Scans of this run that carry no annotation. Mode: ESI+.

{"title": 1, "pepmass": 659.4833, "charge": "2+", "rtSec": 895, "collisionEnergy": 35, "peaks": [[117.0910,14],[133.0860,100],[134.0894,6],[173.4571,14],[175.0968,6],[177.1124,47],[199.1257,11],[221.1389,27],[243.1520,7],[283.1758,7],[309.1916,8],[341.3429,12],[353.2184,6],[460.2854,9],[642.4894,15],[784.4938,7],[872.5446,7],[992.7513,6]]}

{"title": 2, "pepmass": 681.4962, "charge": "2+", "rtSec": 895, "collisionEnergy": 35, "peaks": [[131.0703,8],[133.0860,100],[173.4615,56],[177.1122,46],[199.1255,11],[221.1387,27],[243.1516,7],[265.1654,13],[309.1907,7],[341.3427,12],[353.2169,8],[385.3694,7],[397.2445,8],[496.2696,10],[664.4562,12],[916.5710,9],[1005.6212,7],[1124.8271,8]]}

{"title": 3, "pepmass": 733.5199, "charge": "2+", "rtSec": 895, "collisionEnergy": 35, "peaks": [[133.0859,100],[173.4525,7],[173.4621,43],[177.1123,46],[178.1156,6],[199.1253,13],[221.1384,26],[265.1653,8],[309.1914,9],[313.3103,16],[353.2178,7],[828.5179,7],[872.5497,7],[916.5663,9],[1004.6215,7],[1008.7382,6],[1140.8236,7],[1273.8993,6]]}

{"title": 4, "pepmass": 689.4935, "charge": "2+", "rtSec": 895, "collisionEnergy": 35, "peaks": [[133.0860,100],[173.4606,53],[177.1123,51],[199.1258,8],[221.1389,27],[229.6521,10],[243.1509,11],[309.1912,14],[313.3116,7],[351.2100,7],[353.2186,9],[357.3369,15],[680.9809,11],[916.5753,8],[917.5719,7],[1009.7461,8],[1048.6432,7],[1141.8193,9]]}

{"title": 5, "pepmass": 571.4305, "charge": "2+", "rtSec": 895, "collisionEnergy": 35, "peaks": [[117.0911,10],[133.0860,100],[134.0892,11],[147.3512,10],[147.3605,17],[173.4571,35],[177.1123,50],[221.1386,34],[243.1520,11],[341.3449,12],[353.2192,11],[371.2292,11],[385.3695,11],[428.2631,23],[679.4095,14],[696.4351,10],[740.4631,10],[784.4924,9]]}

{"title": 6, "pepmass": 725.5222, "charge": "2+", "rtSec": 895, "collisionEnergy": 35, "peaks": [[133.0860,100],[173.4554,44],[173.4650,30],[177.1123,46],[199.1251,9],[221.1386,37],[229.6516,9],[265.1654,9],[341.3428,14],[385.3701,9],[397.2446,10],[717.5125,13],[725.5266,14],[916.5753,10],[1124.8131,9],[1125.8353,9],[1169.8514,9],[1212.8826,13]]}

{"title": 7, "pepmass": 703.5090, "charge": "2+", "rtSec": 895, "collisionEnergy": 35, "peaks": [[131.0705,12],[133.0860,100],[173.4569,47],[173.4660,8],[177.1124,49],[199.1255,13],[221.1386,32],[341.3423,15],[353.2193,9],[694.9990,10],[695.4987,10],[703.5097,10],[784.4950,9],[960.5953,8],[961.5994,8],[1080.7992,10],[1124.8226,11],[1212.8713,9]]}

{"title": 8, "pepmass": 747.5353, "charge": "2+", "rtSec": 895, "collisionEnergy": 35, "peaks": [[131.0703,8],[133.0859,100],[134.0892,9],[173.4581,53],[177.1123,52],[199.1254,18],[221.1385,31],[265.1653,10],[297.3153,7],[341.3422,16],[353.2171,10],[385.3698,13],[397.2434,8],[916.5694,7],[960.5975,8],[1125.8340,8],[1168.8427,7],[1213.8778,12]]}

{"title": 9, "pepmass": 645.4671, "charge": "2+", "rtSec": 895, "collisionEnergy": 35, "peaks": [[117.0910,12],[131.0704,9],[133.0860,100],[147.3577,13],[173.4593,31],[175.0968,10],[177.1124,52],[199.1252,13],[221.1389,26],[243.1521,8],[265.1643,10],[283.1762,7],[309.1921,7],[313.3105,12],[353.2188,10],[784.4894,12],[828.5229,9],[1053.7708,8]]}

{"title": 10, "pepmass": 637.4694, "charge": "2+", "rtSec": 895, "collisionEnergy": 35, "peaks": [[117.0910,13],[118.8082,7],[122.3764,5],[125.8971,6],[132.0410,6],[133.0860,100],[134.0895,7],[143.6095,6],[173.4551,50],[173.4647,41],[177.1123,55],[182.4982,6],[221.1390,20],[341.3429,15],[353.2180,11],[385.3669,10],[740.4679,13],[916.5853,9]]}

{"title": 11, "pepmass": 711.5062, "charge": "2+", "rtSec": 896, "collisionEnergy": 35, "peaks": [[133.0859,100],[134.0893,8],[173.4561,42],[173.4653,16],[175.0968,9],[177.1122,49],[199.1254,10],[221.1387,24],[243.1518,9],[313.3106,12],[357.3369,11],[397.2433,8],[703.4961,11],[711.5054,10],[828.5126,8],[1048.6453,8],[1052.7584,9],[1140.8146,11]]}

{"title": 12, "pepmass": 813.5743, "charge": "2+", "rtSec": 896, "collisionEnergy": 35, "peaks": [[173.4588,100],[175.0970,12],[177.1123,61],[184.0733,34],[199.1251,21],[221.1388,24],[229.6524,12],[243.1510,10],[298.5265,9],[341.3426,24],[385.3694,10],[489.8178,11],[813.5745,11],[1215.9801,9],[1216.1644,9],[1570.7776,11],[1581.3141,11],[1615.8372,10]]}

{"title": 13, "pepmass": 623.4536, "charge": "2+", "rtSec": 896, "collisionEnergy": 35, "peaks": [[117.0909,15],[133.0859,100],[173.4599,82],[175.0968,11],[177.1122,58],[199.1254,23],[221.1385,32],[229.6519,10],[283.1757,13],[309.1908,14],[313.3107,26],[327.2017,11],[357.3385,14],[723.4386,10],[740.4628,13],[828.5152,10],[1008.7391,15],[1052.7677,10]]}

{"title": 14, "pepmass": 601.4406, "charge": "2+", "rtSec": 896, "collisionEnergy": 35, "peaks": [[117.0908,9],[133.0860,100],[147.3505,11],[147.3599,14],[173.4606,39],[177.1123,53],[199.1255,16],[221.1387,29],[243.1514,14],[283.1750,9],[313.3106,9],[353.2183,10],[357.3376,10],[593.4285,11],[679.4121,11],[740.4667,13],[920.6886,11],[964.7227,9]]}

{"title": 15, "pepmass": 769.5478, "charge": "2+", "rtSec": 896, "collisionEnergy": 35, "peaks": [[133.0863,100],[155.0994,10],[161.1177,11],[173.4551,39],[173.4649,28],[177.1126,49],[199.1261,10],[221.1391,35],[265.1648,11],[283.1765,10],[309.1924,12],[341.3419,14],[385.3697,16],[397.2461,11],[769.5412,11],[1004.6166,11],[1256.8949,10],[1300.9231,12]]}

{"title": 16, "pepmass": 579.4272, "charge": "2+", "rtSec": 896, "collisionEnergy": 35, "peaks": [[117.0909,10],[133.0860,100],[173.4572,51],[175.0963,8],[177.1123,50],[199.1259,13],[221.1385,13],[229.6515,8],[243.1516,6],[265.1647,9],[283.1752,7],[313.3107,7],[530.6386,6],[635.3867,8],[679.4088,8],[784.3423,7],[964.7174,10],[965.7213,7]]}

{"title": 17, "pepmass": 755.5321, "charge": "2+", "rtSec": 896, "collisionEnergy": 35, "peaks": [[131.0705,10],[133.0860,100],[173.4548,38],[173.4645,37],[177.1123,52],[191.9156,6],[199.1251,7],[221.1386,30],[265.1647,6],[309.1904,6],[313.3101,11],[353.2171,7],[357.3383,8],[535.5298,6],[747.5228,8],[755.5316,22],[1137.7063,7],[1141.8204,6]]}

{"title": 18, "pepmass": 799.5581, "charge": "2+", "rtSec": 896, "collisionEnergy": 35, "peaks": [[133.0860,100],[173.4524,12],[173.4616,51],[177.1123,51],[199.1259,8],[207.6384,9],[221.1387,15],[265.1656,11],[313.3105,16],[353.2179,10],[397.2438,10],[791.5410,14],[799.5564,26],[923.0206,9],[990.9220,8],[1140.8212,9],[1272.8936,9],[1361.9503,11]]}

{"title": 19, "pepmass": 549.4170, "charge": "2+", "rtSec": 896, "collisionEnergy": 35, "peaks": [[117.0910,10],[133.0860,100],[147.3448,8],[147.3550,24],[147.3646,13],[147.3751,8],[173.4548,18],[173.4640,27],[177.1124,43],[199.1257,9],[221.1386,20],[333.1992,9],[341.3412,13],[406.2491,23],[503.3058,9],[547.3338,12],[905.6966,10],[1035.8672,9]]}

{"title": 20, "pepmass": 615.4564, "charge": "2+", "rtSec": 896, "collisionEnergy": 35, "peaks": [[117.0911,11],[133.0859,100],[173.4612,51],[177.1122,52],[199.1256,19],[221.1386,33],[265.1645,10],[283.1760,9],[341.3415,16],[385.3700,12],[606.9414,14],[635.3857,11],[679.4136,11],[723.4352,14],[828.5198,15],[904.6952,10],[992.7457,14],[1037.7712,11]]}

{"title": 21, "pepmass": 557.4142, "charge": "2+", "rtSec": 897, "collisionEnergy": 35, "peaks": [[117.0910,10],[133.0860,100],[134.0896,10],[173.4540,17],[173.4635,39],[177.1124,38],[199.1255,17],[221.1386,30],[243.1521,9],[283.1760,8],[313.3105,12],[357.3361,8],[371.2293,13],[428.7640,8],[548.9003,11],[591.3604,8],[635.3866,12],[784.4918,12]]}

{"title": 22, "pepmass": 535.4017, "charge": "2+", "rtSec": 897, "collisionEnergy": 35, "peaks": [[133.0860,100],[173.4545,30],[173.4641,43],[177.1123,44],[199.1254,21],[221.1387,36],[283.1749,8],[313.3102,10],[397.2441,8],[406.2493,20],[406.7523,9],[455.6707,7],[526.8875,8],[547.3329,11],[591.3600,7],[679.4126,10],[696.4352,11],[920.6843,12]]}

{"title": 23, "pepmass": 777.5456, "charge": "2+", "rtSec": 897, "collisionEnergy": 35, "peaks": [[133.0859,100],[173.4593,47],[177.1123,51],[199.1253,11],[221.1385,25],[229.6515,8],[251.6653,7],[313.3108,18],[342.2795,8],[353.2160,8],[357.3366,11],[656.4772,7],[769.5310,12],[1005.6237,7],[1049.6642,7],[1092.6730,8],[1137.7107,7],[1317.9305,9]]}

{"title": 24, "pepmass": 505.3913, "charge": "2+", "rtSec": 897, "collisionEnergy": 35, "peaks": [[133.0860,100],[147.3595,9],[155.0991,8],[173.4552,12],[173.4648,9],[177.1123,44],[199.1258,11],[221.1386,33],[243.1519,9],[283.1763,7],[341.3430,7],[353.2177,7],[362.2233,30],[362.7249,9],[459.2813,8],[503.3084,13],[547.3335,17],[591.3601,12]]}

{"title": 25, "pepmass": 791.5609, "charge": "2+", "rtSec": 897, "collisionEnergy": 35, "peaks": [[133.0860,100],[155.0990,8],[173.4578,55],[177.1123,42],[199.1253,11],[207.6390,11],[221.1385,24],[309.1914,8],[327.2026,8],[341.3425,17],[353.2165,8],[355.7919,9],[385.3679,13],[783.5462,11],[791.5655,19],[960.5990,9],[1257.8976,8],[1345.9611,8]]}

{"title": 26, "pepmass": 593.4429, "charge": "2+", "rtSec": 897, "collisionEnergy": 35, "peaks": [[117.0910,8],[133.0860,100],[173.4537,20],[173.4628,58],[177.1122,64],[199.1255,11],[221.1386,33],[243.1518,12],[309.1905,11],[341.3432,10],[353.2187,9],[696.4398,17],[723.4409,9],[740.4697,13],[784.4900,11],[948.7247,9],[1057.4316,8],[1059.4146,9]]}

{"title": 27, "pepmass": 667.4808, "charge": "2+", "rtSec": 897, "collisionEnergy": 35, "peaks": [[133.0860,100],[161.1175,8],[173.4587,63],[177.1123,58],[199.1255,14],[221.1388,25],[265.1647,10],[298.6313,8],[313.3100,13],[353.2190,9],[499.5235,8],[723.4410,9],[784.4908,8],[845.9130,9],[916.5629,9],[1004.6144,11],[1052.7719,10],[1096.7926,11]]}

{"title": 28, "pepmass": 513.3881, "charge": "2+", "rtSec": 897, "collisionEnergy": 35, "peaks": [[117.0910,8],[124.0808,7],[133.0860,100],[134.0894,10],[173.4581,72],[177.1124,51],[199.1256,11],[199.6266,8],[221.1387,22],[243.1519,9],[327.2025,9],[328.2052,11],[496.3951,8],[503.3073,9],[547.3352,9],[591.3583,9],[635.3863,10],[652.4100,7]]}

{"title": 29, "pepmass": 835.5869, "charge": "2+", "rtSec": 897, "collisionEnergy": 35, "peaks": [[147.3527,19],[147.3627,20],[161.1175,20],[173.4612,49],[177.1123,100],[178.1158,15],[199.1255,24],[221.1386,54],[221.6403,15],[229.6512,15],[283.1755,22],[309.1920,16],[341.3421,24],[342.3457,15],[385.3697,18],[397.2448,17],[828.0779,17],[1125.8313,16]]}

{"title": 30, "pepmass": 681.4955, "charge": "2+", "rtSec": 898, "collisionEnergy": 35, "peaks": [[133.0860,100],[173.4554,58],[173.4649,38],[177.1123,49],[199.1254,17],[221.1385,19],[229.6526,11],[243.1520,12],[341.3424,16],[353.2163,12],[385.3688,14],[610.2296,10],[664.4575,16],[784.4910,10],[811.4902,11],[828.5214,10],[916.5583,13],[1169.8503,12]]}

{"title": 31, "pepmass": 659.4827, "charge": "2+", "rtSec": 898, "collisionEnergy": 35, "peaks": [[117.0910,15],[133.0860,100],[173.4606,49],[177.1123,69],[199.1252,9],[221.1385,30],[229.6522,9],[265.1648,8],[283.1759,8],[341.3420,15],[385.3692,7],[650.9678,8],[828.5140,10],[916.5679,10],[948.7182,7],[992.7475,10],[1080.7950,10],[1125.8346,9]]}

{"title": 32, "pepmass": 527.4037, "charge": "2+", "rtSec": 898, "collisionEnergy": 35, "peaks": [[102.0675,8],[133.0860,100],[134.0891,13],[173.4549,28],[173.4646,25],[177.1123,40],[191.7998,7],[199.1255,18],[221.1387,35],[221.6400,9],[248.5571,7],[327.2008,13],[384.2363,18],[397.2436,9],[591.3585,10],[596.7482,9],[635.3851,11],[682.4203,7]]}

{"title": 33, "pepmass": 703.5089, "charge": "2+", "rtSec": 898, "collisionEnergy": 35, "peaks": [[131.0704,8],[133.0859,100],[173.4598,46],[175.0965,6],[177.1122,49],[199.1255,9],[221.1384,21],[229.6520,7],[341.3422,10],[385.3680,9],[694.9958,7],[695.4946,8],[740.4634,6],[872.5439,6],[917.5706,6],[1124.8265,6],[1212.8807,6],[1213.8718,7]]}

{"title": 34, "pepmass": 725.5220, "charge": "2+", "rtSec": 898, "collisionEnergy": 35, "peaks": [[131.0702,8],[133.0860,100],[173.4613,37],[177.1123,51],[199.1254,20],[221.1387,43],[243.1516,10],[265.1654,12],[283.1754,8],[309.1913,12],[341.3422,17],[353.2179,12],[385.3686,16],[717.5091,9],[725.5206,16],[960.5975,8],[1125.8286,9],[1168.8527,13]]}

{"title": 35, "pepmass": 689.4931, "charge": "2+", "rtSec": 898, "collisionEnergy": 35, "peaks": [[131.0703,7],[133.0860,100],[173.4568,16],[177.1124,51],[199.1256,14],[221.1387,27],[243.1520,6],[265.1646,7],[309.1917,7],[313.3111,14],[353.2186,8],[357.3376,14],[681.4851,6],[872.5444,6],[916.5739,6],[1052.7693,6],[1140.8197,7],[1185.8542,6]]}

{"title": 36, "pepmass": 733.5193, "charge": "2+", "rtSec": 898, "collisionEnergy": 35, "peaks": [[131.0703,9],[133.0860,100],[147.3512,7],[173.4593,20],[177.1123,51],[199.1253,12],[221.1386,20],[243.1522,7],[265.1651,8],[313.3106,12],[353.2177,10],[357.3377,11],[725.5074,9],[872.5437,7],[916.5684,9],[960.5967,7],[1004.6244,7],[1228.8745,7]]}

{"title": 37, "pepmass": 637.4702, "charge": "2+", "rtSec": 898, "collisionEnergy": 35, "peaks": [[117.0909,14],[124.0807,7],[131.0703,9],[133.0859,100],[173.4604,47],[177.1123,51],[199.1253,15],[221.1385,28],[283.1755,8],[341.3425,11],[385.3695,10],[628.9540,9],[784.4944,6],[872.5457,6],[904.6928,7],[993.7377,6],[1036.7711,8],[1081.8026,6]]}

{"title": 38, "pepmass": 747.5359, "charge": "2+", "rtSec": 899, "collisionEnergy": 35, "peaks": [[131.0702,10],[133.0860,100],[134.0893,9],[173.4548,22],[173.4646,20],[177.1123,56],[199.1254,8],[221.1387,22],[243.1515,8],[251.6649,11],[283.1754,9],[309.1913,10],[341.3424,14],[353.2187,9],[385.3689,13],[739.5227,10],[960.5941,10],[1212.8765,8]]}

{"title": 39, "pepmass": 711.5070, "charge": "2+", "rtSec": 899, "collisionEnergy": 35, "peaks": [[133.0859,100],[173.4559,26],[173.4653,11],[177.1122,53],[199.1253,14],[221.1383,38],[229.6523,9],[243.1516,9],[265.1652,8],[309.1918,11],[313.3104,19],[353.2187,9],[357.3372,14],[711.5059,16],[960.5975,9],[1096.7965,10],[1140.8127,11],[1141.8220,11]]}

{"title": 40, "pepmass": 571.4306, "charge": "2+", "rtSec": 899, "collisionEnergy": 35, "peaks": [[117.0909,11],[133.0859,100],[155.0990,9],[173.4557,23],[173.4651,14],[177.1123,51],[199.1256,12],[221.1384,30],[243.1518,8],[265.1653,8],[385.3686,7],[428.2623,11],[591.3593,7],[635.3846,11],[679.4133,13],[696.4388,7],[740.4660,9],[949.7205,8]]}

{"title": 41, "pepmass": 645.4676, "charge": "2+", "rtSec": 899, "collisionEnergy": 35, "peaks": [[117.0909,13],[131.0703,7],[133.0859,100],[147.3497,9],[147.3604,11],[173.4629,17],[177.1123,48],[199.1254,14],[221.1385,28],[265.1650,9],[309.1908,8],[313.3109,13],[353.2176,10],[357.3372,10],[723.4376,7],[784.4891,11],[828.5185,10],[1008.7413,10]]}

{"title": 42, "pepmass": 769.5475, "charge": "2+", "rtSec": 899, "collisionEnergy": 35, "peaks": [[133.0860,100],[173.4547,28],[173.4645,29],[177.1123,42],[199.1255,11],[221.1386,32],[243.1525,10],[265.1655,10],[309.1919,9],[341.3425,16],[342.3461,9],[385.3685,14],[761.5350,9],[769.5462,16],[1048.6525,9],[1212.8787,8],[1256.9022,11],[1300.9313,9]]}

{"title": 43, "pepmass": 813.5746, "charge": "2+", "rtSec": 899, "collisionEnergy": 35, "peaks": [[155.0990,13],[161.1172,13],[173.4534,39],[173.4635,88],[177.1123,100],[221.1384,32],[265.1656,14],[297.3163,12],[309.1904,22],[341.3424,19],[353.2161,13],[385.3694,16],[805.5613,17],[813.5755,32],[875.1345,12],[1048.6498,13],[1093.6790,14],[1212.8761,12]]}

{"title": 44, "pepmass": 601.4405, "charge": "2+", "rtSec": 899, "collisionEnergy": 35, "peaks": [[117.0911,9],[133.0860,100],[173.4565,47],[173.4656,11],[175.0970,8],[177.1124,35],[221.1384,32],[273.7041,7],[313.3097,12],[357.3369,6],[415.2558,9],[696.4391,10],[740.4630,11],[839.1901,7],[872.5425,10],[893.1135,7],[896.7304,7],[1104.6006,9]]}

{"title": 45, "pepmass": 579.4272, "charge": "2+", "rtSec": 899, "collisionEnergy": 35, "peaks": [[117.0909,7],[131.0702,9],[133.0860,100],[173.4605,62],[177.1123,48],[199.1252,13],[221.1389,28],[221.6409,7],[229.6533,8],[283.1766,8],[309.1908,10],[313.3109,9],[353.2180,9],[357.3374,12],[570.9101,11],[679.4139,12],[833.6374,8],[964.7227,7]]}

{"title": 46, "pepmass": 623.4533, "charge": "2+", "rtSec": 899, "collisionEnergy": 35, "peaks": [[117.0911,14],[131.0704,8],[133.0859,100],[147.3375,9],[147.3484,11],[147.3580,25],[147.3689,10],[147.3770,9],[173.4619,40],[175.0965,9],[177.1123,44],[199.1254,16],[221.1386,15],[313.3100,13],[615.4439,8],[723.4370,10],[784.4924,8],[916.5629,8]]}

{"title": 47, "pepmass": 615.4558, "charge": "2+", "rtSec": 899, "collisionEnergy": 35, "peaks": [[117.0909,17],[131.0702,9],[133.0859,100],[162.8628,7],[173.4561,78],[173.4654,29],[177.1123,49],[199.1258,13],[221.1384,34],[292.8310,10],[341.3427,10],[353.2173,10],[371.0202,9],[415.9469,9],[606.4693,9],[671.0816,9],[677.1950,9],[784.4940,14]]}

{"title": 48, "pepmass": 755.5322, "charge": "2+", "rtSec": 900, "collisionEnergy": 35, "peaks": [[128.9071,9],[133.0860,83],[172.8054,7],[173.4526,25],[173.4625,100],[177.1122,37],[221.1387,40],[225.3662,8],[225.9239,9],[266.0941,9],[298.2679,10],[313.3110,18],[325.1588,10],[341.5992,9],[345.0693,10],[353.2171,12],[755.5281,12],[1269.9252,11]]}

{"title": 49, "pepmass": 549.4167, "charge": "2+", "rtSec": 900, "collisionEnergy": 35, "peaks": [[117.0910,9],[133.0859,100],[173.4538,27],[173.4630,65],[177.1123,55],[199.1251,15],[221.1382,21],[243.6530,10],[258.2829,10],[309.1921,13],[341.3430,9],[346.1703,10],[406.2500,18],[420.3588,12],[431.9785,9],[635.3887,18],[717.0317,12],[988.9382,10]]}

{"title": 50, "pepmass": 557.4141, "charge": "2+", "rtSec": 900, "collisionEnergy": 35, "peaks": [[117.0908,8],[133.0859,100],[173.4546,46],[173.4644,47],[177.1121,48],[199.1252,19],[221.1387,38],[265.1647,11],[309.1916,8],[313.3105,12],[353.2177,11],[371.2289,12],[428.2640,10],[429.7048,8],[679.4089,9],[723.4344,8],[784.4921,9],[876.6627,12]]}

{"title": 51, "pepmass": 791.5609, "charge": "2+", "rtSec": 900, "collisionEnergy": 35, "peaks": [[133.0859,100],[173.4586,42],[175.0967,9],[177.1122,61],[199.1253,16],[221.1385,32],[265.1647,9],[309.1911,10],[333.7799,9],[341.3424,19],[385.3690,11],[783.0455,9],[783.5478,10],[791.5691,22],[1004.6202,9],[1256.9019,13],[1300.9304,9],[1345.9530,9]]}

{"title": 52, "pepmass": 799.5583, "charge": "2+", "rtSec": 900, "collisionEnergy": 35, "peaks": [[133.0861,100],[173.4594,14],[175.0969,8],[177.1124,52],[184.0736,14],[199.1257,10],[221.1388,28],[229.6520,7],[243.1518,9],[265.1652,7],[283.1757,10],[309.1915,10],[313.3108,17],[353.2180,8],[357.3372,13],[791.5461,10],[799.5578,10],[1004.6223,6]]}

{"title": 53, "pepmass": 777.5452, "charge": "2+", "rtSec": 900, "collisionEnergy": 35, "peaks": [[131.0703,8],[133.0859,100],[173.4545,13],[173.4644,15],[175.0964,8],[177.1123,51],[199.1255,11],[221.1387,19],[265.1653,7],[283.1756,10],[309.1909,8],[313.3105,12],[353.2176,8],[357.3383,11],[397.2447,7],[1140.8225,8],[1228.8745,7],[1229.8767,6]]}

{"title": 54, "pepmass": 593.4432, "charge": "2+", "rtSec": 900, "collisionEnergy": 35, "peaks": [[117.0910,9],[133.0859,100],[172.7963,8],[173.4568,67],[173.4660,11],[177.1122,59],[199.1253,15],[199.6269,17],[221.1387,23],[236.7520,8],[243.6534,10],[265.1658,9],[283.1769,9],[353.2181,8],[503.3064,10],[585.4319,10],[609.3934,11],[949.7271,15]]}

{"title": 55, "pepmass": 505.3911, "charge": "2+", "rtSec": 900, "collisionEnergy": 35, "peaks": [[117.0908,9],[124.0808,7],[133.0859,100],[155.0993,8],[173.4612,79],[177.1122,51],[199.1252,8],[221.1385,35],[221.6404,7],[309.1918,8],[353.2175,9],[362.2231,25],[362.7244,8],[503.3062,17],[547.3331,15],[591.3595,12],[635.3859,11],[652.4100,8]]}

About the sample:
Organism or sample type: Homo sapiens
Mass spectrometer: Obitrap ID-X Tribrid
Study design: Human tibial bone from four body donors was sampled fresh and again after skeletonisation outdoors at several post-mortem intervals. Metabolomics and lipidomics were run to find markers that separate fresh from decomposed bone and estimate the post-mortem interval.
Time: 2-10 days (fresh, pre-placement)
Clinical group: deceased body donor
Decomposition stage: Fresh
Method: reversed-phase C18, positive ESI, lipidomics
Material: tibial bone
Data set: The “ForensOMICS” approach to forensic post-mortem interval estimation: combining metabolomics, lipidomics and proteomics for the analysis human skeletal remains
